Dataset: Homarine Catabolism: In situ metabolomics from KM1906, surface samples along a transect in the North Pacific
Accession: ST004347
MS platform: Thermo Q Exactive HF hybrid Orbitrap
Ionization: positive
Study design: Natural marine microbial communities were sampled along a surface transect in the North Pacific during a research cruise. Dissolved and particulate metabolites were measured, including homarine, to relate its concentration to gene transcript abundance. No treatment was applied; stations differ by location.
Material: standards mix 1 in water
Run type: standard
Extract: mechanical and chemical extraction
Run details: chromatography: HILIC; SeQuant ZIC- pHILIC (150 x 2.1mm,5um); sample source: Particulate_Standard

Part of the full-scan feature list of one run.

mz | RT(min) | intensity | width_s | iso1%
215.019 | 17.17 | 2.7e4 | 26 | -
191.164 | 17.17 | 2.6e4 | 15 | -
647.885 | 17.17 | 2.6e4 | 11 | -
73.066 | 17.18 | 2.8e4 | 34 | -
136.997 | 17.18 | 2.7e4 | 6 | -
180.073 | 17.20 | 3.9e4 | 19 | -
284.294 | 17.20 | 2.5e4 | 8 | -
336.326 | 17.23 | 4.8e4 | 21 | -
101.985 | 17.24 | 9.4e4 | 305 | -
353.936 | 17.24 | 3.8e4 | 19 | -
218.003 | 17.24 | 3.4e4 | 34 | -
143.040 | 17.24 | 3.4e4 | 8 | -
243.017 | 17.24 | 3.2e4 | 25 | -
500.949 | 17.24 | 3.1e4 | 68 | -
230.140 | 17.24 | 3.1e4 | 23 | -
140.997 | 17.26 | 8.7e4 | 106 | -
101.028 | 17.26 | 5.4e4 | 41 | -
542.941 | 17.26 | 4.5e4 | 66 | -
139.123 | 17.26 | 3.9e4 | 62 | -
397.972 | 17.26 | 3.4e4 | 18 | -
141.014 | 17.26 | 2.9e4 | 12 | -
89.060 | 17.26 | 2.8e4 | 19 | -
107.086 | 17.26 | 2.6e4 | 16 | -
302.998 | 17.26 | 2.6e4 | 5 | -
84.064 | 17.26 | 2.6e4 | 10 | -
316.000 | 17.27 | 3.5e4 | 6 | -
214.972 | 17.27 | 2.6e4 | 6 | -
103.551 | 17.27 | 2.6e4 | 6 | -
142.002 | 17.29 | 9.8e4 | 120 | -
122.097 | 17.29 | 3.2e4 | 7 | -
239.964 | 17.29 | 3.1e4 | 25 | -
272.143 | 17.29 | 2.9e4 | 21 | -
123.117 | 17.29 | 2.7e4 | 20 | -
212.165 | 17.29 | 2.4e4 | 5 | -
60.067 | 17.30 | 2.6e4 | 16 | -
84.056 | 17.30 | 2.5e4 | 30 | -
191.957 | 17.32 | 3.4e4 | 34 | -
156.077 | 17.32 | 2.8e4 | 14 | -
123.396 | 17.32 | 2.7e4 | 8 | -
544.940 | 17.35 | 3.6e4 | 32 | -
267.977 | 17.35 | 3.3e4 | 23 | -
77.039 | 17.37 | 5.0e4 | 30 | -
454.961 | 17.37 | 3.2e4 | 7 | -
85.052 | 17.37 | 2.8e4 | 12 | -
329.964 | 17.38 | 2.9e4 | 15 | -
214.971 | 17.38 | 2.5e4 | 13 | -
155.107 | 17.40 | 2.8e4 | 10 | -
205.086 | 17.40 | 2.6e4 | 8 | -
96.056 | 17.40 | 2.4e4 | 20 | -
230.065 | 17.40 | 2.3e4 | 13 | -
499.952 | 17.41 | 3.4e4 | 26 | -
140.067 | 17.41 | 3.4e4 | 45 | -
112.076 | 17.41 | 2.6e4 | 29 | -
223.021 | 17.41 | 2.5e4 | 15 | -
195.122 | 17.41 | 2.4e4 | 7 | -
175.990 | 17.43 | 2.9e4 | 15 | -
241.004 | 17.43 | 2.6e4 | 7 | -
228.019 | 17.43 | 2.4e4 | 10 | -
219.990 | 17.43 | 2.4e4 | 14 | -
438.998 | 17.44 | 3.1e4 | 17 | -
93.041 | 17.46 | 2.7e4 | 11 | -
77.039 | 17.47 | 5.1e4 | 12 | -
188.924 | 17.47 | 3.5e4 | 36 | -
122.097 | 17.47 | 3.2e4 | 5 | -
105.074 | 17.47 | 3.0e4 | 28 | -
191.164 | 17.47 | 2.9e4 | 10 | -
360.180 | 17.47 | 2.8e4 | 7 | -
169.122 | 17.47 | 2.6e4 | 13 | -
83.039 | 17.49 | 3.7e4 | 13 | -
262.050 | 17.49 | 3.6e4 | 23 | -
121.966 | 17.49 | 2.6e4 | 8 | -
125.096 | 17.49 | 2.4e4 | 14 | -
370.991 | 17.50 | 3.8e4 | 25 | -
110.061 | 17.53 | 3.5e4 | 13 | -
454.961 | 17.55 | 2.5e4 | 6 | -
102.029 | 17.55 | 2.4e4 | 24 | -
122.547 | 17.56 | 6.9e4 | 19 | -
167.107 | 17.56 | 3.1e4 | 38 | -
87.056 | 17.59 | 2.8e4 | 21 | -
320.929 | 17.61 | 1.1e5 | 13 | -
116.107 | 17.61 | 6.7e4 | 60 | -
99.988 | 17.61 | 3.5e4 | 30 | -
142.996 | 17.61 | 2.8e4 | 29 | -
366.911 | 17.62 | 4.7e4 | 15 | -
227.238 | 17.62 | 4.4e4 | 14 | -
319.880 | 17.64 | 5.9e4 | 13 | -
128.019 | 17.64 | 2.4e4 | 6 | -
360.907 | 17.65 | 1.1e5 | 15 | -
448.952 | 17.65 | 1.0e5 | 16 | 36
259.937 | 17.65 | 7.0e4 | 13 | -
325.884 | 17.65 | 6.1e4 | 16 | -
142.048 | 17.65 | 4.4e4 | 15 | -
406.891 | 17.65 | 3.6e4 | 16 | -
104.050 | 17.65 | 3.1e4 | 13 | -
514.858 | 17.65 | 2.8e4 | 5 | -
106.038 | 17.65 | 2.7e4 | 53 | -
111.081 | 17.65 | 2.5e4 | 4 | -
499.952 | 17.65 | 2.5e4 | 14 | -
99.971 | 17.65 | 2.5e4 | 13 | -
321.913 | 17.67 | 1.0e5 | 15 | -
